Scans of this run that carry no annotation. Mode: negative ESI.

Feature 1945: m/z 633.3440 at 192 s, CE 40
**over 30%** 61.987
**5 to 30%** 245.091 / 287.933 / 301.787

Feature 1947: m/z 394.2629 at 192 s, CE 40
**over 30%** 61.987
**5 to 30%** 59.012 / 76.016 / 301.783

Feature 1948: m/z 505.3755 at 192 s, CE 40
**over 30%** 59.013
**5 to 30%** 238.807 / 301.799 / 390.933

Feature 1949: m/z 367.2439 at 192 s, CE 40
**over 30%** 72.974 / 244.736 / 254.827 / 301.785

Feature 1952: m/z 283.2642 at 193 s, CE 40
**over 30%** 283.264
**up to 5%** 283.340

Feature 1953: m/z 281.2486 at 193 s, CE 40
**over 30%** 281.248
**up to 5%** 281.155 / 281.321

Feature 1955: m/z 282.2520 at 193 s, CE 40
**over 30%** 282.252
**up to 5%** 66.586 / 176.131 / 192.777

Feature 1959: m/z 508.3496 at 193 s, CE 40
**over 30%** 61.987 / 301.781
**5 to 30%** 54.046 / 162.157 / 172.934 / 187.774 / 257.814

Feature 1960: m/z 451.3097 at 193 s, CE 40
**over 30%** 96.959 / 451.310
**5 to 30%** 301.791
**up to 5%** 50.145

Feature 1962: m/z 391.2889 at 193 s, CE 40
**over 30%** 59.013
**up to 5%** 331.265

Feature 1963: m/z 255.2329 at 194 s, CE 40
**over 30%** 255.233
**up to 5%** 154.946

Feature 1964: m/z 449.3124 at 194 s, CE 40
**over 30%** 56.032 / 210.885 / 218.880 / 299.249 / 301.800

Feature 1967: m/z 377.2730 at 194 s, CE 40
**over 30%** 89.761 / 92.313 / 155.865 / 207.587 / 300.183 / 301.779

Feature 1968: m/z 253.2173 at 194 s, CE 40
**over 30%** 253.217
**up to 5%** 159.116

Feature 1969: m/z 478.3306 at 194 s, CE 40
**over 30%** 78.958 / 196.038 / 478.330
**5 to 30%** 61.904 / 81.960 / 140.011 / 281.284 / 301.778 / 342.750

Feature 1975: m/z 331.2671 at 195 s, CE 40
**over 30%** 331.266
**5 to 30%** 131.893 / 194.061 / 295.248 / 301.790 / 313.257

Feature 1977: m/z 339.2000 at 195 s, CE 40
**over 30%** 183.011 / 339.200
**5 to 30%** 121.049 / 181.013 / 209.869 / 301.798 / 304.888

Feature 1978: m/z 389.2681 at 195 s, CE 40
**over 30%** 59.012 / 307.264
**5 to 30%** 54.036 / 63.039 / 301.781 / 389.271

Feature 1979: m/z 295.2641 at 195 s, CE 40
**over 30%** 295.263
**5 to 30%** 175.913
**up to 5%** 52.948 / 95.894 / 253.289 / 269.300

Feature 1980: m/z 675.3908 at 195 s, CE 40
**over 30%** 61.987
**5 to 30%** 284.740 / 301.787 / 349.784

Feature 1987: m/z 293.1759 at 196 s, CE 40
**over 30%** 193.159 / 220.146 / 221.154 / 236.105 / 293.178
**5 to 30%** 71.013 / 96.959 / 136.088 / 177.093 / 192.115 / 218.096 / 221.177 / 236.130 / 249.186

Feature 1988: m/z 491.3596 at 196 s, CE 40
**over 30%** 60.849 / 62.509 / 64.144 / 69.733 / 76.777 / 86.099 / 115.224 / 290.523 / 428.661

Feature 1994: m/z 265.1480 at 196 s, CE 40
**over 30%** 96.959 / 265.148
**up to 5%** 163.049

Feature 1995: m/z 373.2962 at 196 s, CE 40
**over 30%** 59.013 / 61.987 / 159.822 / 301.779 / 314.055 / 331.265
**5 to 30%** 143.862 / 196.925

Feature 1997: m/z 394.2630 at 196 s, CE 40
**over 30%** 61.987
**5 to 30%** 59.013 / 219.056 / 301.790 / 335.263

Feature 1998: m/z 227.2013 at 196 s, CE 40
**over 30%** 227.201
**5 to 30%** 57.034 / 156.011
**up to 5%** 51.918 / 70.005 / 84.877 / 130.038

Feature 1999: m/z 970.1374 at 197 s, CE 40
**over 30%** 301.797
**5 to 30%** 209.082 / 416.478 / 676.919

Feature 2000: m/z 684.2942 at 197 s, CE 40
**over 30%** 312.292
**5 to 30%** 68.995 / 301.786 / 357.168 / 418.327 / 628.470

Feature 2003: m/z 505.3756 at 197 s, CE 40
**over 30%** 59.013
**5 to 30%** 142.097 / 301.795 / 302.713
**up to 5%** 240.775

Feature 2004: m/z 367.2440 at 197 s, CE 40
**over 30%** 78.678 / 84.783 / 85.840 / 91.671 / 198.809 / 215.503 / 301.803

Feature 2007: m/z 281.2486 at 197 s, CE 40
**over 30%** 281.248
**up to 5%** 70.310

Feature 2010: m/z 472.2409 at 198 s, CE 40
**over 30%** 61.987 / 79.956 / 106.980
**5 to 30%** 50.904 / 80.964 / 124.006 / 128.114 / 243.159 / 275.269 / 301.802

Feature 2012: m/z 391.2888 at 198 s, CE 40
**over 30%** 59.013

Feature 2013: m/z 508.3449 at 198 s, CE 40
**over 30%** 61.987 / 311.296 / 508.345
**5 to 30%** 78.958 / 86.019 / 152.040 / 161.821 / 297.070 / 301.785

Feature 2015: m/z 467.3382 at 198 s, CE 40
**over 30%** 59.013
**5 to 30%** 150.023 / 283.864 / 301.799

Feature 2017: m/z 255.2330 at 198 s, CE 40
**over 30%** 255.233
**up to 5%** 154.947

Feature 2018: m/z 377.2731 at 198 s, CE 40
**over 30%** 123.944 / 151.030 / 152.838 / 268.292 / 288.946 / 295.263

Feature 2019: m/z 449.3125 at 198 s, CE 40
**over 30%** 54.335 / 56.117 / 59.732 / 66.842 / 97.358 / 99.257 / 123.238 / 138.011 / 301.812 / 447.191

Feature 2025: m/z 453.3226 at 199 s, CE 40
**over 30%** 53.915 / 301.788 / 335.066 / 349.092 / 435.386 / 443.819

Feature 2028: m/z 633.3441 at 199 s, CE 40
**over 30%** 61.987
**5 to 30%** 59.722 / 96.195 / 216.624 / 238.698 / 267.366 / 301.799 / 354.550 / 391.665

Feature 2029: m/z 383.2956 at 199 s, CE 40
**over 30%** 383.295
**5 to 30%** 59.013 / 81.034 / 83.049 / 122.086 / 301.769 / 301.811

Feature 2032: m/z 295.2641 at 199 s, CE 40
**over 30%** 295.264
**up to 5%** 87.067 / 166.072 / 172.149 / 193.013 / 194.848

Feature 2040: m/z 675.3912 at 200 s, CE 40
**over 30%** 61.987
**5 to 30%** 57.330 / 64.513 / 69.942 / 111.767 / 213.731 / 301.780

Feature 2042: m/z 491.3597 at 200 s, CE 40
**over 30%** 52.206 / 53.370 / 68.725 / 69.080

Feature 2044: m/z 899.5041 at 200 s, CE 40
**over 30%** 78.958 / 152.995
**5 to 30%** 87.863 / 253.214 / 301.791 / 353.973 / 407.224

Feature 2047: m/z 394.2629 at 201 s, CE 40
**over 30%** 61.987
**5 to 30%** 59.013 / 85.085 / 146.191 / 301.793

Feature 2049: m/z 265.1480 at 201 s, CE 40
**over 30%** 96.959 / 265.148
**up to 5%** 121.076 / 262.868

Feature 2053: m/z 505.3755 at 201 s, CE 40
**over 30%** 59.013
**5 to 30%** 301.796 / 331.264 / 445.355
**up to 5%** 60.024

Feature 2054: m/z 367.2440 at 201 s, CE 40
**over 30%** 65.059 / 202.986 / 301.771 / 301.806

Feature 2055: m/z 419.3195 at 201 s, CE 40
**over 30%** 59.013 / 301.782
**5 to 30%** 62.901 / 363.689

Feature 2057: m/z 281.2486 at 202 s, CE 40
**over 30%** 281.249
**up to 5%** 70.310

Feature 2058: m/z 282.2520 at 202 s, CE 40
**over 30%** 282.252
**up to 5%** 91.953 / 154.814 / 258.886

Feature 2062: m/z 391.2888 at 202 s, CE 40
**over 30%** 59.013

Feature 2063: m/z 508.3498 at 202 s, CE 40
**over 30%** 61.987 / 301.781
**5 to 30%** 50.156 / 82.218 / 82.452 / 96.641 / 107.445 / 184.286 / 340.571 / 359.258

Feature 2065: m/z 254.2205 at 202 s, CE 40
**over 30%** 254.221
**5 to 30%** 111.029 / 160.939 / 185.999

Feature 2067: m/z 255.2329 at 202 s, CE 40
**over 30%** 255.233
**up to 5%** 255.169 / 255.314

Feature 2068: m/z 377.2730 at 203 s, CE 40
**over 30%** 60.960 / 281.888 / 301.782 / 301.816

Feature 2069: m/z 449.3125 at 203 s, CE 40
**over 30%** 78.958 / 80.891 / 133.835 / 152.995 / 181.181 / 211.110 / 301.791

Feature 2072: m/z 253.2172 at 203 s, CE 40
**over 30%** 253.217
**up to 5%** 235.206

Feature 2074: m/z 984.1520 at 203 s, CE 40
**over 30%** 163.884 / 301.788 / 676.775

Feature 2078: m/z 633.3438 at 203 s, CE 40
**over 30%** 61.987
**5 to 30%** 97.003 / 138.854 / 301.783 / 407.352

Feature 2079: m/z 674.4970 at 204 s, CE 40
**over 30%** 61.987
**5 to 30%** 245.902 / 301.807 / 607.047

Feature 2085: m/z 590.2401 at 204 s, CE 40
**over 30%** 61.987 / 68.995 / 112.984 / 203.086 / 301.793
**5 to 30%** 80.959 / 88.001

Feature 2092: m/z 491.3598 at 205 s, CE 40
**over 30%** 129.836 / 238.143 / 250.806 / 301.803 / 310.213

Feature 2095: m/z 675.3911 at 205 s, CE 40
**over 30%** 61.987
**5 to 30%** 82.108 / 121.009 / 207.981 / 301.781

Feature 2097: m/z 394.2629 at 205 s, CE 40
**over 30%** 61.987
**5 to 30%** 59.013 / 221.808 / 301.778

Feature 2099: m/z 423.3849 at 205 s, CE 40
**over 30%** 423.384
**5 to 30%** 74.106 / 248.827 / 301.786 / 345.823

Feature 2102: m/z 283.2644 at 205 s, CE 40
**over 30%** 283.264
**up to 5%** 283.166 / 283.337

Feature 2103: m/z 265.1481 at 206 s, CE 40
**over 30%** 96.959 / 265.148
**up to 5%** 68.452 / 95.604 / 108.354 / 114.498 / 173.627 / 174.591

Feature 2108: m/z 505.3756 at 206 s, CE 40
**over 30%** 59.013
**5 to 30%** 301.789
**up to 5%** 201.795 / 273.223 / 276.820

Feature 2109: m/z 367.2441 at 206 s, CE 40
**over 30%** 66.198 / 82.342 / 84.122 / 126.795 / 128.666 / 131.489 / 134.342 / 164.229 / 301.773 / 301.806 / 354.533

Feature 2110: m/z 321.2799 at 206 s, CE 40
**over 30%** 321.280
**up to 5%** 66.098 / 96.959 / 204.216 / 219.025 / 246.040 / 275.277 / 301.805

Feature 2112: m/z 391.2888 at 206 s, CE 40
**over 30%** 59.013

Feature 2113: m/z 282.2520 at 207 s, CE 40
**over 30%** 282.252
**up to 5%** 164.843 / 238.981 / 268.981

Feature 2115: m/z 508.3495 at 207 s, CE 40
**over 30%** 61.987
**5 to 30%** 116.903 / 129.069 / 187.160 / 302.914

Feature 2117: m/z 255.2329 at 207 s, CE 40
**over 30%** 255.233
**up to 5%** 255.151 / 255.296

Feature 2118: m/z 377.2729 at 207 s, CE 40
**over 30%** 53.878 / 61.071 / 73.529 / 102.556 / 125.025 / 178.705 / 198.711 / 301.787
**5 to 30%** 58.162

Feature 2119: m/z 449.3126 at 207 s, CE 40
**over 30%** 112.681 / 191.365 / 254.417 / 301.773 / 301.813 / 382.595

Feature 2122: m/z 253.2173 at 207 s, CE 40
**over 30%** 253.217
**up to 5%** 55.072

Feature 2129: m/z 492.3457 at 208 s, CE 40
**over 30%** 78.958 / 492.346
**5 to 30%** 140.011 / 196.037 / 295.301
**up to 5%** 56.047 / 122.000 / 152.995 / 301.780 / 301.815

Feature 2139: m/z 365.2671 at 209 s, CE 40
**over 30%** 283.264 / 365.266
**5 to 30%** 59.013
**up to 5%** 301.791

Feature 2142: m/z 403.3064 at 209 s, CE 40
**over 30%** 301.777 / 301.814 / 403.311
**5 to 30%** 306.181 / 354.867 / 387.274

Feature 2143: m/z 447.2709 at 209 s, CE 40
**over 30%** 59.012 / 283.264 / 365.267
**5 to 30%** 55.041 / 57.983 / 141.016 / 150.068 / 179.107 / 301.800 / 348.202 / 353.044 / 432.364

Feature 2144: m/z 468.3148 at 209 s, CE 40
**over 30%** 283.264
**5 to 30%** 301.809
**up to 5%** 61.987 / 127.085 / 184.042 / 210.846

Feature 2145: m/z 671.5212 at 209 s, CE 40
**over 30%** 283.264 / 365.268 / 589.519
**5 to 30%** 53.914 / 59.013 / 61.987 / 78.958 / 188.865 / 301.784 / 658.787

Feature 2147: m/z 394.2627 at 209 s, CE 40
**over 30%** 61.987
**5 to 30%** 59.013
**up to 5%** 50.026 / 90.010 / 317.798 / 388.899

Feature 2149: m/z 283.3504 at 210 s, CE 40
**over 30%** 283.264
**up to 5%** 283.190 / 283.340 / 283.356

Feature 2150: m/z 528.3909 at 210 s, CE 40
**over 30%** 61.987
**5 to 30%** 59.994 / 149.807 / 238.091 / 301.799 / 345.229 / 457.381

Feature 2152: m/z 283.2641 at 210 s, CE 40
**over 30%** 283.264
**up to 5%** 283.188 / 283.336

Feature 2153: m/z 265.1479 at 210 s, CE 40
**over 30%** 96.959 / 265.148

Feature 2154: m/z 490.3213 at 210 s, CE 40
**over 30%** 121.954 / 339.327 / 490.315
**5 to 30%** 79.956 / 151.911 / 301.803 / 386.312
**up to 5%** 52.043 / 82.008 / 166.976 / 218.113

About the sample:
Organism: Homo sapiens
MS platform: Thermo Q Exactive HF hybrid Orbitrap
Strain: A549
Material: A549 cells
Time: 4 days
Treatment: mock infection (DMEM only)
Data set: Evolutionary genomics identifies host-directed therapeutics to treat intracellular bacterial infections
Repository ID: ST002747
